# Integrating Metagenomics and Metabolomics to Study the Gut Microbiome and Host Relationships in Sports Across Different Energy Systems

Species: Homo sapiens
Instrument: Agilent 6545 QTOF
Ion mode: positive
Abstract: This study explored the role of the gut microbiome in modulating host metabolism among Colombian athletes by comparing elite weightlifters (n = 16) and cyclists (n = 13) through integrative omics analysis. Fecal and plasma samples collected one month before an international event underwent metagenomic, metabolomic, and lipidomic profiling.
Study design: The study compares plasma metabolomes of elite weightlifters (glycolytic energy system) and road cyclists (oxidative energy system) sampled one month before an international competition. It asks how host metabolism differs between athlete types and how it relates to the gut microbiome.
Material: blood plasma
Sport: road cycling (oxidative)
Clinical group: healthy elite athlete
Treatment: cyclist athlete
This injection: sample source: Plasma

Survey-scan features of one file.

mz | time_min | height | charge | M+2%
71.086 | 16.70 | 4.3e3 | - | -
723.509 | 16.70 | 3.2e3 | - | -
926.270 | 16.70 | 2.7e3 | - | -
339.366 | 16.70 | 2.5e3 | - | -
898.610 | 16.70 | 2.0e3 | - | -
127.149 | 16.70 | 1.9e3 | - | -
817.630 | 16.70 | 1.7e3 | - | -
133.102 | 16.70 | 1.6e3 | - | -
419.356 | 16.70 | 1.6e3 | - | -
796.738 | 16.70 | 1.5e3 | - | -
445.120 | 16.72 | 6.3e3 | - | -
281.052 | 16.72 | 5.7e3 | - | -
826.625 | 16.72 | 3.7e3 | 1 | -
121.029 | 16.72 | 3.1e3 | - | -
789.563 | 16.72 | 3.1e3 | - | -
429.089 | 16.72 | 2.6e3 | - | -
225.043 | 16.72 | 2.6e3 | - | -
769.676 | 16.72 | 2.5e3 | - | -
283.264 | 16.72 | 2.3e3 | - | -
933.510 | 16.72 | 1.9e3 | - | -
527.338 | 16.72 | 1.8e3 | - | -
675.510 | 16.72 | 1.7e3 | - | -
560.476 | 16.72 | 1.6e3 | - | -
135.044 | 16.72 | 1.5e3 | - | -
792.709 | 16.72 | 1.4e3 | - | -
459.302 | 16.72 | 1.3e3 | - | -
685.204 | 16.73 | 5.3e3 | - | -
149.036 | 16.73 | 3.0e3 | - | -
829.610 | 16.73 | 2.5e3 | - | -
659.466 | 16.73 | 2.2e3 | - | -
1068.648 | 16.73 | 1.3e3 | - | -
802.588 | 16.75 | 2.2e3 | - | -
840.595 | 16.75 | 1.7e3 | - | -
556.443 | 16.75 | 1.5e3 | - | -
927.268 | 16.75 | 1.4e3 | - | -
747.575 | 16.76 | 7.6e3 | - | -
776.581 | 16.76 | 5.6e3 | 1 | -
637.450 | 16.76 | 3.7e3 | - | -
774.653 | 16.76 | 2.0e3 | - | -
578.487 | 16.78 | 6.8e3 | - | -
654.604 | 16.78 | 5.6e3 | 1 | -
822.598 | 16.78 | 2.8e3 | - | -
435.348 | 16.78 | 2.3e3 | - | -
105.070 | 16.78 | 1.6e3 | - | -
684.203 | 16.80 | 8.2e3 | - | -
750.544 | 16.80 | 4.6e3 | - | -
547.402 | 16.80 | 3.7e3 | 1 | -
850.612 | 16.80 | 1.9e3 | - | -
123.117 | 16.80 | 1.9e3 | - | -
851.500 | 16.80 | 1.7e3 | - | -
851.790 | 16.80 | 1.4e3 | - | -
542.427 | 16.81 | 4.1e3 | - | -
488.395 | 16.81 | 3.1e3 | - | -
680.618 | 16.81 | 2.6e3 | - | -
792.669 | 16.81 | 2.3e3 | - | -
774.542 | 16.81 | 2.2e3 | - | -
773.657 | 16.81 | 2.2e3 | - | -
728.524 | 16.81 | 2.1e3 | - | -
496.422 | 16.83 | 5.6e3 | 1 | -
992.750 | 16.83 | 3.1e3 | 1 | -
327.254 | 16.83 | 2.8e3 | - | -
584.425 | 16.83 | 2.3e3 | - | -
791.620 | 16.83 | 2.2e3 | - | -
720.590 | 16.83 | 2.1e3 | - | -
815.214 | 16.83 | 2.1e3 | - | -
489.399 | 16.83 | 2.0e3 | - | -
441.322 | 16.83 | 1.8e3 | - | -
896.453 | 16.85 | 5.8e3 | - | -
858.652 | 16.85 | 3.5e3 | - | -
373.100 | 16.85 | 2.8e3 | - | -
778.571 | 16.85 | 2.6e3 | - | -
503.408 | 16.85 | 2.2e3 | - | -
615.517 | 16.85 | 1.9e3 | - | -
610.505 | 16.85 | 1.7e3 | - | -
816.699 | 16.85 | 1.7e3 | - | -
817.215 | 16.85 | 1.6e3 | - | -
825.601 | 16.85 | 1.6e3 | - | -
701.411 | 16.86 | 4.0e3 | - | -
854.285 | 16.86 | 3.9e3 | - | -
543.401 | 16.86 | 2.5e3 | - | -
593.425 | 16.86 | 2.4e3 | - | -
501.378 | 16.86 | 2.4e3 | - | -
656.580 | 16.86 | 2.3e3 | - | -
617.524 | 16.86 | 2.2e3 | - | -
818.511 | 16.86 | 2.0e3 | - | -
817.591 | 16.86 | 1.7e3 | - | -
597.449 | 16.86 | 1.7e3 | - | -
1000.288 | 16.86 | 1.7e3 | - | -
304.334 | 16.86 | 1.7e3 | - | -
856.717 | 16.86 | 1.6e3 | - | -
686.441 | 16.88 | 4.7e3 | 1 | -
281.248 | 16.88 | 4.6e3 | - | -
674.505 | 16.88 | 3.8e3 | - | -
446.121 | 16.88 | 2.6e3 | - | -
620.495 | 16.88 | 2.3e3 | - | -
753.575 | 16.88 | 2.2e3 | - | -
869.299 | 16.88 | 2.2e3 | - | -
1072.308 | 16.88 | 1.6e3 | - | -
607.392 | 16.90 | 5.3e3 | 1 | -
814.573 | 16.90 | 3.3e3 | - | -
637.502 | 16.90 | 3.1e3 | - | -
721.502 | 16.90 | 2.4e3 | - | -
1046.794 | 16.90 | 1.9e3 | - | -
738.572 | 16.91 | 4.0e3 | - | -
367.378 | 16.91 | 3.8e3 | - | -
671.468 | 16.91 | 3.8e3 | - | -
571.414 | 16.91 | 3.0e3 | - | -
898.460 | 16.91 | 2.9e3 | - | -
102.091 | 16.91 | 2.9e3 | - | -
778.578 | 16.91 | 2.6e3 | - | -
888.485 | 16.91 | 2.4e3 | - | -
402.358 | 16.91 | 2.1e3 | - | -
998.290 | 16.91 | 2.1e3 | - | -
816.215 | 16.91 | 1.7e3 | - | -
591.459 | 16.93 | 6.1e3 | - | -
434.361 | 16.93 | 2.9e3 | - | -
587.453 | 16.93 | 2.7e3 | - | -
950.475 | 16.93 | 2.6e3 | - | -
631.483 | 16.93 | 1.8e3 | - | -
393.322 | 16.93 | 1.8e3 | - | -
974.479 | 16.93 | 1.7e3 | - | -
503.379 | 16.93 | 1.7e3 | - | -
805.616 | 16.93 | 1.7e3 | - | -
540.448 | 16.95 | 6.2e3 | 1 | -
840.486 | 16.95 | 5.7e3 | - | -
356.071 | 16.95 | 3.6e3 | - | -
902.465 | 16.95 | 2.8e3 | 1 | -
233.154 | 16.95 | 2.6e3 | - | -
922.470 | 16.95 | 2.3e3 | - | -
717.560 | 16.95 | 1.9e3 | - | -
924.481 | 16.95 | 1.7e3 | - | -
859.499 | 16.96 | 6.1e3 | - | -
133.086 | 16.96 | 3.8e3 | - | -
89.060 | 16.96 | 3.5e3 | - | -
647.341 | 16.96 | 2.8e3 | - | -
545.408 | 16.96 | 2.4e3 | - | -
749.537 | 16.96 | 2.1e3 | - | -
702.414 | 16.96 | 2.0e3 | - | -
848.650 | 16.96 | 1.9e3 | - | -
536.165 | 16.96 | 1.7e3 | - | -
543.430 | 16.96 | 1.6e3 | - | -
803.599 | 16.96 | 1.6e3 | - | -
984.289 | 16.96 | 1.6e3 | - | -
726.571 | 16.98 | 7.6e3 | - | -
299.351 | 16.98 | 5.9e3 | - | -
463.400 | 16.98 | 5.0e3 | - | -
522.443 | 16.98 | 4.8e3 | - | -
228.269 | 16.98 | 3.8e3 | - | -
435.358 | 16.98 | 3.3e3 | - | -
163.112 | 16.98 | 3.1e3 | - | -
591.431 | 16.98 | 3.0e3 | - | -
853.957 | 16.98 | 2.5e3 | - | -
592.464 | 16.98 | 2.5e3 | - | -
579.427 | 16.98 | 1.7e3 | - | -
801.686 | 16.98 | 1.6e3 | - | -
436.400 | 17.00 | 7.2e3 | - | -
569.421 | 17.00 | 6.1e3 | - | -
502.374 | 17.00 | 4.0e3 | - | -
403.359 | 17.00 | 3.7e3 | - | -
878.481 | 17.00 | 2.4e3 | - | -
548.468 | 17.00 | 2.1e3 | - | -
842.491 | 17.00 | 2.1e3 | - | -
177.055 | 17.01 | 7.0e3 | - | -
98.984 | 17.01 | 6.2e3 | - | -
614.182 | 17.01 | 5.2e3 | - | -
584.425 | 17.01 | 5.0e3 | 1 | -
456.348 | 17.01 | 4.9e3 | - | -
586.451 | 17.01 | 4.7e3 | - | -
688.499 | 17.01 | 3.8e3 | - | -
694.548 | 17.01 | 3.0e3 | - | -
694.497 | 17.01 | 2.4e3 | - | -
525.394 | 17.01 | 2.2e3 | - | -
865.526 | 17.01 | 1.9e3 | - | -
999.290 | 17.01 | 1.9e3 | - | -
753.560 | 17.01 | 1.8e3 | - | -
184.111 | 17.01 | 1.6e3 | - | -
431.353 | 17.03 | 6.6e3 | 1 | -
584.474 | 17.03 | 6.4e3 | 1 | -
416.389 | 17.03 | 3.0e3 | - | -
932.508 | 17.03 | 2.9e3 | - | -
454.374 | 17.03 | 2.7e3 | - | -
850.668 | 17.03 | 2.5e3 | - | -
824.613 | 17.03 | 2.3e3 | - | -
357.069 | 17.03 | 2.3e3 | - | -
868.630 | 17.03 | 2.0e3 | - | -
898.682 | 17.03 | 1.5e3 | - | -
862.627 | 17.05 | 9.2e3 | 1 | 29
758.223 | 17.05 | 4.8e3 | - | -
541.367 | 17.05 | 3.6e3 | - | -
884.610 | 17.05 | 3.3e3 | - | -
696.615 | 17.05 | 3.1e3 | - | -
589.440 | 17.05 | 2.6e3 | - | -
771.648 | 17.05 | 2.3e3 | - | -
107.086 | 17.05 | 2.2e3 | - | -
885.512 | 17.05 | 1.8e3 | - | -
565.403 | 17.06 | 8.8e3 | - | -
107.049 | 17.06 | 4.5e3 | - | -
360.363 | 17.06 | 4.3e3 | - | -
549.409 | 17.06 | 3.6e3 | - | -
149.059 | 17.06 | 3.4e3 | - | -
578.127 | 17.06 | 3.0e3 | - | -
1067.647 | 17.06 | 1.8e3 | - | -
559.473 | 17.08 | 8.4e3 | - | -
633.452 | 17.08 | 6.7e3 | - | -
628.501 | 17.08 | 4.4e3 | - | -
577.127 | 17.08 | 4.0e3 | - | -
391.357 | 17.08 | 4.0e3 | - | -
635.458 | 17.08 | 4.0e3 | - | -
221.085 | 17.08 | 3.5e3 | - | -
764.599 | 17.08 | 3.3e3 | - | -
993.256 | 17.08 | 2.4e3 | - | -
850.610 | 17.08 | 1.8e3 | - | -
630.480 | 17.09 | 3.9e3 | - | -
637.159 | 17.09 | 3.8e3 | - | -
613.518 | 17.09 | 1.6e3 | - | -
605.237 | 17.11 | 9.1e3 | 1 | -
242.104 | 17.11 | 8.9e3 | - | -
1070.717 | 17.11 | 8.0e3 | - | -
631.165 | 17.11 | 7.4e3 | 1 | -
255.113 | 17.11 | 7.3e3 | - | -
300.176 | 17.11 | 7.0e3 | - | -
271.145 | 17.11 | 6.4e3 | - | -
619.197 | 17.11 | 5.5e3 | - | -
253.098 | 17.11 | 5.4e3 | - | -
667.186 | 17.11 | 5.2e3 | - | -
285.121 | 17.11 | 5.2e3 | - | -
1064.671 | 17.11 | 5.0e3 | 1 | 83
227.118 | 17.11 | 4.9e3 | - | -
213.102 | 17.11 | 4.2e3 | - | -
599.252 | 17.11 | 4.0e3 | - | -
478.197 | 17.11 | 3.7e3 | - | -
225.103 | 17.11 | 3.7e3 | - | -
623.227 | 17.11 | 3.4e3 | - | -
672.529 | 17.11 | 3.1e3 | - | -
1072.309 | 17.11 | 1.8e3 | 1 | -
615.181 | 17.11 | 1.7e3 | - | -
642.154 | 17.13 | 2.8e3 | - | -
579.125 | 17.13 | 1.8e3 | - | -
489.416 | 17.14 | 4.1e3 | - | -
776.605 | 17.14 | 2.4e3 | - | -
445.389 | 17.16 | 6.9e3 | - | -
462.416 | 17.16 | 5.4e3 | - | -
401.362 | 17.16 | 4.9e3 | - | -
523.437 | 17.16 | 4.4e3 | - | -
836.666 | 17.16 | 3.0e3 | - | -
280.236 | 17.16 | 2.8e3 | - | -
385.349 | 17.16 | 2.1e3 | - | -
754.580 | 17.16 | 2.1e3 | - | -
557.457 | 17.18 | 8.6e3 | 1 | -
837.620 | 17.18 | 6.8e3 | - | -
751.569 | 17.18 | 6.1e3 | - | -
725.558 | 17.18 | 5.7e3 | - | -
754.540 | 17.18 | 5.0e3 | - | -
711.542 | 17.18 | 4.7e3 | 1 | -
505.426 | 17.18 | 4.7e3 | - | -
457.348 | 17.18 | 4.7e3 | - | -
695.510 | 17.18 | 4.6e3 | 1 | -
814.575 | 17.18 | 4.5e3 | - | -
889.806 | 17.18 | 3.9e3 | - | -
764.589 | 17.18 | 3.8e3 | - | -
857.587 | 17.18 | 2.8e3 | - | -
818.512 | 17.18 | 2.7e3 | - | -
575.503 | 17.18 | 2.7e3 | - | -
553.483 | 17.18 | 2.4e3 | - | -
740.558 | 17.18 | 2.3e3 | 1 | -
545.416 | 17.18 | 2.3e3 | - | -
829.615 | 17.18 | 2.3e3 | - | -
441.298 | 17.18 | 2.3e3 | - | -
816.642 | 17.18 | 2.2e3 | - | -
212.237 | 17.18 | 2.2e3 | - | -
844.525 | 17.18 | 2.1e3 | - | -
723.539 | 17.18 | 2.0e3 | - | -
304.333 | 17.18 | 1.8e3 | - | -
597.450 | 17.19 | 8.2e3 | 1 | 28
565.404 | 17.19 | 7.3e3 | - | -
593.477 | 17.19 | 5.4e3 | - | -
564.397 | 17.19 | 5.3e3 | - | -
333.335 | 17.19 | 3.9e3 | - | -
874.787 | 17.19 | 3.7e3 | - | -
402.359 | 17.19 | 3.2e3 | - | -
184.088 | 17.19 | 3.1e3 | - | -
830.617 | 17.19 | 2.9e3 | - | -
859.606 | 17.19 | 2.7e3 | - | -
767.697 | 17.19 | 2.5e3 | - | -
298.380 | 17.19 | 2.4e3 | - | -
823.604 | 17.19 | 2.1e3 | - | -
796.738 | 17.19 | 2.1e3 | - | -
647.513 | 17.19 | 1.9e3 | - | -
580.432 | 17.19 | 1.8e3 | - | -
825.658 | 17.19 | 1.8e3 | - | -
800.542 | 17.19 | 1.7e3 | - | -
792.706 | 17.19 | 1.7e3 | - | -
399.251 | 17.21 | 2.9e3 | - | -
800.670 | 17.21 | 2.6e3 | - | -
728.521 | 17.21 | 2.4e3 | - | -
823.759 | 17.21 | 2.0e3 | - | -
809.736 | 17.21 | 1.9e3 | - | -
592.464 | 17.21 | 1.8e3 | - | -
543.431 | 17.21 | 1.7e3 | - | -
720.546 | 17.21 | 1.7e3 | - | -
722.586 | 17.21 | 1.6e3 | - | -
537.536 | 17.23 | 6.1e3 | 1 | -
836.238 | 17.23 | 5.6e3 | 1 | -
747.609 | 17.23 | 5.2e3 | - | -
405.373 | 17.23 | 4.7e3 | 1 | -
586.453 | 17.23 | 4.4e3 | - | -
839.633 | 17.23 | 4.1e3 | 1 | -
584.424 | 17.23 | 3.9e3 | - | -
971.745 | 17.23 | 3.7e3 | - | -
1074.307 | 17.23 | 2.7e3 | - | -
279.094 | 17.23 | 2.4e3 | - | -
559.517 | 17.23 | 2.1e3 | - | -
563.499 | 17.23 | 2.1e3 | - | -
877.804 | 17.23 | 2.1e3 | - | -
719.539 | 17.23 | 1.9e3 | - | -
769.719 | 17.23 | 1.8e3 | - | -
908.508 | 17.24 | 8.0e3 | - | -
435.349 | 17.24 | 5.7e3 | - | -
429.374 | 17.24 | 4.4e3 | - | -
297.243 | 17.24 | 3.9e3 | - | -
445.369 | 17.24 | 3.4e3 | - | -
822.601 | 17.24 | 3.1e3 | - | -
401.344 | 17.24 | 3.1e3 | - | -
816.631 | 17.24 | 2.3e3 | - | -
614.536 | 17.24 | 2.1e3 | - | -
139.112 | 17.24 | 2.0e3 | - | -
1056.290 | 17.24 | 1.7e3 | - | -
948.467 | 17.26 | 6.4e3 | 1 | -
391.357 | 17.26 | 3.0e3 | - | -
868.966 | 17.26 | 2.6e3 | - | -
982.292 | 17.26 | 2.5e3 | - | -
885.513 | 17.26 | 2.3e3 | - | -
993.755 | 17.26 | 2.2e3 | - | -
754.656 | 17.26 | 1.9e3 | - | -
742.619 | 17.28 | 4.8e3 | - | -
841.488 | 17.28 | 3.6e3 | - | -
897.456 | 17.28 | 3.5e3 | 1 | -
560.476 | 17.28 | 3.4e3 | - | -
900.801 | 17.28 | 2.9e3 | - | -
928.479 | 17.28 | 2.7e3 | - | -
878.476 | 17.28 | 2.6e3 | - | -
1067.647 | 17.28 | 2.4e3 | - | -
930.492 | 17.28 | 2.4e3 | - | -
868.513 | 17.28 | 2.2e3 | - | -
860.616 | 17.28 | 1.9e3 | - | -
867.501 | 17.28 | 1.8e3 | - | -
796.700 | 17.28 | 1.8e3 | - | -
615.493 | 17.28 | 1.7e3 | - | -
563.468 | 17.29 | 7.9e3 | 1 | -
970.740 | 17.29 | 5.2e3 | - | -
909.512 | 17.29 | 5.1e3 | 1 | -
886.525 | 17.29 | 3.8e3 | 1 | -
854.624 | 17.29 | 3.6e3 | - | -
875.791 | 17.29 | 2.4e3 | - | -
722.544 | 17.29 | 2.3e3 | - | -
740.640 | 17.29 | 2.2e3 | - | -
888.486 | 17.29 | 2.1e3 | - | -
902.815 | 17.29 | 1.8e3 | - | -
227.200 | 17.29 | 1.7e3 | - | -
1073.307 | 17.29 | 1.7e3 | - | -
801.625 | 17.29 | 1.7e3 | - | -
888.803 | 17.31 | 6.3e3 | - | -
573.452 | 17.31 | 5.1e3 | - | -
850.785 | 17.31 | 3.9e3 | - | -
533.453 | 17.31 | 3.2e3 | - | -
824.770 | 17.31 | 2.5e3 | - | -
445.120 | 17.31 | 2.3e3 | - | -
771.646 | 17.31 | 2.2e3 | - | -
778.694 | 17.31 | 2.1e3 | - | -
580.499 | 17.31 | 2.1e3 | - | -
299.351 | 17.33 | 5.9e3 | - | -
907.496 | 17.33 | 5.6e3 | - | -
561.488 | 17.33 | 3.1e3 | - | -
866.500 | 17.33 | 2.9e3 | - | -
932.507 | 17.33 | 2.7e3 | - | -
983.294 | 17.33 | 2.2e3 | - | -
1068.651 | 17.33 | 2.1e3 | - | -
720.589 | 17.33 | 2.0e3 | - | -
802.575 | 17.33 | 1.9e3 | - | -
556.442 | 17.33 | 1.8e3 | - | -
924.272 | 17.34 | 3.8e3 | 1 | 84
993.255 | 17.34 | 2.5e3 | - | -
854.656 | 17.34 | 2.5e3 | - | -
869.301 | 17.34 | 2.3e3 | - | -
545.421 | 17.34 | 1.9e3 | - | -
893.758 | 17.34 | 1.6e3 | - | -
121.040 | 17.36 | 7.6e3 | - | -
279.160 | 17.36 | 6.9e3 | - | -
93.034 | 17.36 | 5.9e3 | - | -
326.342 | 17.36 | 4.3e3 | - | -
876.801 | 17.36 | 3.5e3 | - | -
774.634 | 17.36 | 3.4e3 | - | -
723.510 | 17.36 | 3.3e3 | - | -
822.756 | 17.36 | 3.2e3 | - | -
664.626 | 17.36 | 2.7e3 | - | -
851.790 | 17.36 | 2.2e3 | - | -
212.238 | 17.36 | 2.0e3 | - | -
799.637 | 17.36 | 1.9e3 | - | -
458.349 | 17.36 | 1.9e3 | - | -
503.108 | 17.36 | 1.7e3 | - | -
